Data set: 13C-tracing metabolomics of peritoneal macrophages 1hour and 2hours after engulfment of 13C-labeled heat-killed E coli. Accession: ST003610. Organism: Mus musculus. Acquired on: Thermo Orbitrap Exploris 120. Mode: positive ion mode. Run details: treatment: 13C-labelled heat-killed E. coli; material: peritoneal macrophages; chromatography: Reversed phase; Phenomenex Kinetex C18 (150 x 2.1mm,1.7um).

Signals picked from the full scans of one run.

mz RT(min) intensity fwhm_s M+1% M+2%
228.650 1.67 1.0e5 1 - -
343.198 1.67 6.7e4 2 - -
355.672 1.67 6.5e4 1 - -
102.034 1.68 4.7e5 2 - -
307.684 1.68 1.3e5 2 - -
581.521 1.68 1.1e5 2 - -
461.821 1.68 7.8e4 1 - -
337.197 1.68 7.0e4 1 - -
606.532 1.68 9.0e5 1 - -
110.020 1.68 8.8e5 5 - -
667.579 1.68 8.1e5 1 - -
367.870 1.68 7.4e5 1 53 -
534.465 1.68 6.3e5 1 - -
233.170 1.68 5.9e5 1 - -
210.124 1.68 8.7e4 1 - -
204.136 1.68 8.2e4 2 - -
470.758 1.68 6.4e4 1 - -
556.480 1.69 3.9e5 1 - -
384.772 1.69 3.8e5 1 - -
556.680 1.69 2.9e5 1 - -
556.279 1.69 2.7e5 1 - -
221.170 1.69 2.1e5 1 - -
369.701 1.69 1.5e5 1 - -
924.276 1.69 1.2e6 1 - -
792.076 1.69 1.2e6 1 50 -
925.278 1.69 1.1e6 1 - -
678.922 1.69 1.1e6 1 - -
791.908 1.69 9.4e5 1 127 -
679.351 1.69 8.5e5 1 - -
313.930 1.69 7.5e5 1 - -
792.410 1.69 7.1e5 1 - -
642.477 1.69 6.7e5 1 - -
679.495 1.69 6.0e5 1 - -
671.063 1.69 6.0e5 1 - -
578.926 1.69 5.9e5 1 - -
594.433 1.69 5.8e5 1 - -
670.919 1.69 5.7e5 1 - -
263.684 1.69 5.6e5 1 22 -
642.620 1.69 5.4e5 1 - -
749.389 1.69 4.9e5 1 - -
782.405 1.69 4.9e5 1 94 -
709.933 1.69 4.7e5 1 - -
314.180 1.69 4.3e5 1 - -
791.741 1.69 4.2e5 1 - -
594.182 1.69 4.0e5 1 - -
782.572 1.69 3.9e5 1 - -
587.305 1.69 3.9e5 1 - -
670.776 1.69 3.9e5 1 - -
642.334 1.69 3.8e5 1 - -
503.266 1.69 3.8e5 2 - -
263.934 1.69 3.8e5 1 - -
710.077 1.69 3.7e5 1 - -
679.638 1.69 3.7e5 1 - -
678.778 1.69 3.5e5 1 - -
794.745 1.69 3.4e5 1 - -
779.718 1.69 3.3e5 1 - -
671.206 1.69 3.3e5 1 - -
828.088 1.69 3.3e5 1 - -
710.220 1.69 3.2e5 1 - -
73.467 1.69 3.0e5 1 - -
749.222 1.69 3.0e5 1 140 -
73.388 1.69 2.9e5 1 - -
668.473 1.69 2.8e5 1 - -
779.552 1.69 2.7e5 1 112 -
562.293 1.69 2.7e5 1 - -
662.916 1.69 2.6e5 1 - -
827.921 1.69 2.5e5 1 84 -
773.234 1.69 2.5e5 1 - -
782.906 1.69 2.4e5 1 - -
85.693 1.69 2.4e5 1 - -
418.237 1.69 2.3e5 1 - -
668.330 1.69 2.2e5 1 - -
242.174 1.69 1.8e5 1 - -
562.043 1.69 1.8e5 1 - -
773.402 1.69 1.7e5 1 - -
562.169 1.69 1.7e5 1 - -
663.059 1.69 1.6e5 1 - -
828.589 1.69 1.6e5 1 - -
546.774 1.69 1.6e5 1 - -
773.568 1.69 1.5e5 1 - -
546.523 1.69 1.5e5 1 73 -
782.238 1.69 1.3e5 1 - -
935.661 1.69 1.2e5 1 - -
668.902 1.69 1.2e5 1 - -
658.483 1.69 1.1e5 1 - -
950.088 1.69 1.1e5 1 - -
314.431 1.69 1.0e5 1 - -
650.336 1.69 8.8e4 1 - -
594.808 1.69 8.7e4 1 - -
658.773 1.69 7.5e4 1 - -
779.220 1.69 7.0e4 1 - -
663.346 1.69 6.6e4 1 - -
594.308 1.70 4.5e5 1 - -
252.677 1.70 3.4e5 1 - -
73.451 1.70 2.2e5 1 - -
596.310 1.70 1.6e5 1 - -
594.105 1.70 1.6e5 1 - -
593.905 1.70 1.5e5 1 - -
252.928 1.70 1.5e5 1 - -
566.549 1.70 1.3e5 1 - -
710.363 1.70 1.2e5 1 - -
456.844 1.70 1.1e5 1 - -
621.442 1.70 1.1e5 1 - -
494.921 1.70 9.4e4 1 79 -
758.972 1.70 3.1e5 1 - -
758.772 1.70 2.7e5 1 13 -
759.372 1.70 1.3e5 1 - -
290.188 1.70 9.7e4 1 58 -
948.463 1.70 9.5e4 1 62 -
890.346 1.70 9.3e4 1 - -
758.573 1.70 8.8e4 1 - -
495.088 1.70 8.7e4 1 83 -
890.060 1.70 7.9e4 1 - -
759.172 1.70 2.0e5 1 - -
400.218 1.70 1.5e5 1 - -
890.204 1.70 1.3e5 1 - -
948.212 1.70 1.1e5 1 83 -
890.489 1.70 1.1e5 1 - -
777.632 1.70 7.1e4 1 136 -
778.385 1.70 6.2e4 1 - -
288.688 1.70 6.0e4 1 - -
499.771 1.71 2.5e5 1 - -
400.018 1.71 2.2e5 1 - -
399.817 1.71 2.2e5 1 - -
499.520 1.71 2.1e5 1 65 -
302.471 1.71 1.9e5 1 45 -
366.204 1.71 1.3e5 1 - -
500.273 1.71 6.0e4 1 - -
285.158 1.71 1.3e5 1 - -
460.746 1.72 7.6e5 1 - -
460.496 1.72 7.6e5 1 51 -
445.443 1.72 6.9e5 1 - -
292.192 1.72 5.3e5 1 - -
445.243 1.72 4.4e5 1 - -
556.303 1.72 4.2e5 1 - -
292.443 1.72 3.5e5 1 - -
875.429 1.72 2.5e5 1 - -
875.262 1.72 2.1e5 1 64 -
750.368 1.72 1.8e5 1 - -
465.653 1.72 1.8e5 1 - -
532.610 1.72 1.2e5 1 - -
517.527 1.72 1.2e6 1 - -
517.277 1.72 1.0e6 1 102 -
519.285 1.72 9.9e5 1 - -
565.603 1.72 8.3e5 1 86 -
519.485 1.72 7.4e5 1 - -
519.084 1.72 7.3e5 1 - -
556.801 1.72 6.0e5 1 - -
445.643 1.72 5.7e5 1 - -
556.552 1.72 5.6e5 1 62 -
648.855 1.72 4.5e5 1 - -
648.604 1.72 4.2e5 1 - -
281.185 1.72 3.8e5 1 - -
529.579 1.72 3.8e5 1 - -
385.534 1.72 3.4e5 1 - -
445.842 1.72 3.3e5 1 - -
457.731 1.72 3.3e5 1 - -
457.982 1.72 3.1e5 1 - -
613.658 1.72 3.1e5 1 99 -
634.355 1.72 3.0e5 1 - -
284.186 1.72 2.3e5 2 - -
205.097 1.72 2.0e5 1 - -
461.248 1.72 1.5e5 1 - -
274.931 1.72 1.3e5 1 - -
271.845 1.73 6.8e5 1 54 -
280.186 1.73 5.2e5 1 - -
561.960 1.73 5.1e5 2 58 -
518.027 1.73 3.5e5 2 - -
689.700 1.73 2.5e5 2 - -
701.371 1.73 2.4e5 1 - -
701.228 1.73 1.6e5 2 - -
89.507 1.73 1.2e6 1 - -
726.219 1.73 8.5e5 1 - -
90.526 1.73 6.2e5 1 - -
799.618 1.73 5.3e5 1 - -
696.798 1.73 4.7e5 1 - -
723.884 1.73 4.7e5 1 - -
739.387 1.73 4.2e5 1 - -
799.819 1.73 4.0e5 1 - -
812.428 1.73 3.9e5 1 82 -
702.658 1.73 3.8e5 1 - -
753.708 1.73 3.8e5 1 - -
736.400 1.73 3.6e5 1 - -
726.053 1.73 3.4e5 1 161 -
719.216 1.73 3.1e5 1 - -
812.597 1.73 3.0e5 1 - -
754.735 1.73 3.0e5 2 - -
799.418 1.73 2.9e5 1 - -
753.874 1.73 2.9e5 1 - -
748.546 1.73 2.8e5 1 - -
102.034 1.73 2.6e5 1 - -
719.382 1.73 2.5e5 1 - -
650.356 1.73 2.3e5 1 - -
677.367 1.73 2.1e5 2 - -
769.642 1.73 1.9e5 1 - -
721.386 1.73 1.8e5 1 - -
81.521 1.73 1.7e5 2 - -
718.378 1.73 1.4e5 2 - -
202.078 1.74 8.4e5 2 - -
332.871 1.74 6.4e5 1 70 -
741.553 1.74 6.0e5 1 117 -
670.358 1.74 5.2e5 1 - -
770.068 1.74 4.9e5 1 72 -
670.501 1.74 4.7e5 1 - -
814.829 1.74 4.5e5 1 - -
670.215 1.74 4.3e5 1 - -
742.054 1.74 4.3e5 1 - -
635.903 1.74 4.3e5 1 - -
634.899 1.74 4.2e5 1 - -
700.942 1.74 4.2e5 1 - -
464.269 1.74 4.1e5 1 - -
765.901 1.74 4.0e5 1 - -
748.966 1.74 3.9e5 1 - -
615.971 1.74 3.8e5 1 - -
674.170 1.74 3.6e5 1 - -
696.655 1.74 3.6e5 1 - -
674.924 1.74 3.5e5 1 - -
747.216 1.74 3.4e5 1 - -
586.564 1.74 3.3e5 1 - -
674.271 1.74 3.3e5 1 - -
747.049 1.74 3.3e5 1 - -
705.224 1.74 3.2e5 1 - -
670.645 1.74 3.2e5 1 - -
659.337 1.74 3.1e5 1 - -
781.751 1.74 3.1e5 1 - -
775.240 1.74 3.0e5 1 - -
586.689 1.74 3.0e5 1 - -
806.624 1.74 2.9e5 1 - -
586.939 1.74 2.9e5 1 - -
662.862 1.74 2.9e5 1 - -
700.799 1.74 2.8e5 1 - -
817.429 1.74 2.8e5 1 - -
673.967 1.74 2.4e5 1 - -
662.962 1.74 2.3e5 1 - -
613.340 1.74 2.0e5 2 - -
769.516 1.74 1.8e5 1 - -
590.810 1.74 1.8e5 1 - -
734.694 1.74 1.3e5 2 - -
749.078 1.74 3.2e5 1 - -
674.371 1.74 2.3e5 1 - -
635.081 1.74 2.1e5 1 - -
677.266 1.74 1.9e5 1 - -
834.611 1.75 6.8e5 1 - -
834.811 1.75 6.6e5 2 - -
846.015 1.75 6.6e5 1 - -
846.216 1.75 4.7e5 1 - -
846.416 1.75 3.0e5 1 - -
834.209 1.75 3.0e5 1 71 -
848.818 1.75 2.6e5 1 - -
849.019 1.75 2.4e5 1 - -
245.186 1.75 2.1e5 1 - -
651.053 1.75 1.6e5 1 - -
530.263 1.75 1.1e5 1 - -
808.598 1.75 9.5e5 2 73 -
834.410 1.75 6.6e5 1 - -
845.815 1.75 4.2e5 1 19 -
835.011 1.75 3.6e5 2 - -
892.037 1.75 1.4e5 1 - -
892.236 1.75 1.2e5 1 - -
89.889 1.75 1.1e5 1 - -
309.856 1.75 1.0e5 1 - -
89.867 1.75 1.0e5 1 - -
89.912 1.75 8.7e4 1 - -
891.836 1.75 7.4e4 1 - -
820.211 1.75 6.3e5 2 - -
819.810 1.75 3.1e5 2 56 -
845.619 1.75 2.2e5 2 81 -
857.429 1.75 1.8e5 1 - -
857.026 1.75 1.1e5 2 - -
857.628 1.75 9.1e4 1 - -
845.422 1.75 7.1e4 1 - -
908.308 1.75 6.8e4 1 - -
820.412 1.76 5.8e5 2 - -
820.011 1.76 5.7e5 2 18 -
820.612 1.76 3.6e5 2 - -
889.036 1.77 5.9e4 1 - -
867.191 1.77 1.7e5 2 - -
866.440 1.77 1.5e5 1 - -
357.214 1.78 8.6e5 1 35 -
779.646 1.78 4.2e5 2 49 -
757.887 1.78 3.6e5 1 - -
660.096 1.78 2.9e5 2 57 -
870.195 1.78 2.7e5 1 57 -
866.941 1.78 2.6e5 2 - -
779.395 1.78 2.5e5 1 142 -
659.845 1.78 2.4e5 2 100 -
420.727 1.78 2.2e5 1 - -
757.637 1.78 2.0e5 2 - -
946.810 1.78 1.6e5 1 - -
869.944 1.78 1.4e5 1 156 -
918.351 1.78 1.4e5 1 - -
313.155 1.78 8.2e5 2 - -
318.181 1.78 5.6e5 1 - -
245.186 1.78 5.5e5 1 - -
81.521 1.78 5.2e5 7 - -
82.537 1.78 4.0e5 6 - -
352.165 1.78 3.9e5 1 - -
900.951 1.78 3.8e5 2 - -
831.647 1.78 3.7e5 2 - -
882.893 1.78 3.0e5 1 77 -
947.480 1.78 2.6e5 2 - -
831.724 1.78 2.4e5 2 - -
901.033 1.78 2.0e5 3 - -
918.551 1.78 1.9e5 1 - -
910.447 1.78 1.9e5 1 170 -
772.172 1.78 1.7e5 3 - -
831.802 1.78 1.6e5 2 - -
889.322 1.78 1.6e5 2 - -
954.433 1.78 1.5e5 1 - -
918.651 1.78 1.4e5 1 - -
834.737 1.78 1.3e5 1 178 -
885.442 1.78 1.2e5 2 - -
800.090 1.78 1.1e5 2 - -
847.762 1.78 1.1e5 2 - -
304.212 1.79 9.9e5 1 - -
171.138 1.79 9.1e5 2 - -
189.149 1.79 5.6e5 1 - -
900.867 1.79 5.0e5 1 - -
900.783 1.79 4.3e5 2 - -
267.132 1.79 4.3e5 1 - -
176.143 1.79 4.0e5 2 - -
211.130 1.79 3.3e5 1 - -
831.570 1.79 3.2e5 2 - -
547.781 1.79 2.8e5 1 72 -
210.110 1.79 2.6e5 1 - -
170.118 1.79 2.5e5 1 - -
111.039 1.79 2.4e5 8 - -
768.870 1.79 2.4e5 1 - -
866.691 1.79 2.4e5 2 - -
885.273 1.79 2.0e5 2 - -
376.223 1.79 1.7e5 1 - -
100.011 1.79 1.5e5 5 - -
158.003 1.79 1.5e5 3 - -
201.008 1.79 1.5e5 4 - -
132.102 1.79 1.3e5 2 - -
777.886 1.79 1.0e5 1 - -
171.993 1.79 9.9e4 4 - -
834.954 1.79 9.9e4 1 - -
583.272 1.79 6.9e5 2 40 -
158.961 1.79 6.2e5 4 - -
459.257 1.79 6.1e5 2 - -
141.959 1.79 5.5e5 11 - -
900.701 1.79 2.9e5 2 - -
831.115 1.79 2.8e5 1 - -
831.879 1.79 2.7e5 1 - -
113.096 1.79 2.6e5 2 - -
918.251 1.79 2.6e5 2 - -
761.844 1.79 2.5e5 3 - -
772.102 1.79 2.3e5 2 - -
830.947 1.79 2.3e5 3 - -
118.086 1.79 2.3e5 21 - -
199.988 1.79 2.2e5 5 - -
761.700 1.79 1.7e5 2 - -
119.086 1.79 1.7e5 12 - -
758.388 1.79 1.6e5 2 - -
90.008 1.79 1.4e5 3 - -
918.450 1.79 1.2e5 2 - -
259.202 1.80 7.9e5 1 - -
906.578 1.80 4.6e5 2 - -
171.099 1.80 2.9e5 2 - -
239.175 1.80 2.4e5 2 - -
900.616 1.80 2.4e5 2 80 -
186.956 1.80 2.2e5 4 - -
906.761 1.80 2.1e5 4 - -
906.943 1.80 2.0e5 3 - -
761.987 1.80 1.5e5 2 - -
831.280 1.80 1.5e5 2 - -
888.983 1.80 1.1e5 2 - -
906.397 1.80 3.6e5 2 - -
281.095 1.80 3.5e5 1 - -
363.238 1.80 3.1e5 3 - -
99.014 1.80 2.9e5 2 - -
141.114 1.80 2.0e5 7 - -
100.076 1.80 1.9e5 17 - -
430.244 1.80 1.5e5 1 - -
255.157 1.80 1.5e5 2 - -
165.983 1.80 1.0e5 11 - -
906.487 1.80 5.2e5 2 - -
906.852 1.80 3.2e5 1 - -
99.531 1.80 2.6e5 4 - -
831.198 1.80 2.4e5 2 - -
906.304 1.80 2.0e5 3 - -
88.509 1.80 1.8e5 11 - -
323.110 1.80 1.6e5 3 - -
782.703 1.80 1.4e5 3 - -
191.001 1.80 8.9e4 8 - -
203.085 1.81 2.0e5 5 - -
125.986 1.81 1.6e5 6 - -
293.186 1.81 1.6e5 1 - -
98.014 1.81 1.2e5 14 - -
345.091 1.81 1.2e5 1 - -
202.159 1.81 1.2e5 3 - -
154.967 1.81 1.1e5 4 - -
169.086 1.81 7.5e4 3 - -
385.220 1.81 8.9e5 3 19 -
110.522 1.81 4.9e5 3 - -
345.227 1.81 1.9e5 1 - -
218.211 1.81 1.2e5 2 - -
214.141 1.81 1.2e5 2 - -
97.515 1.82 2.8e5 9 - -
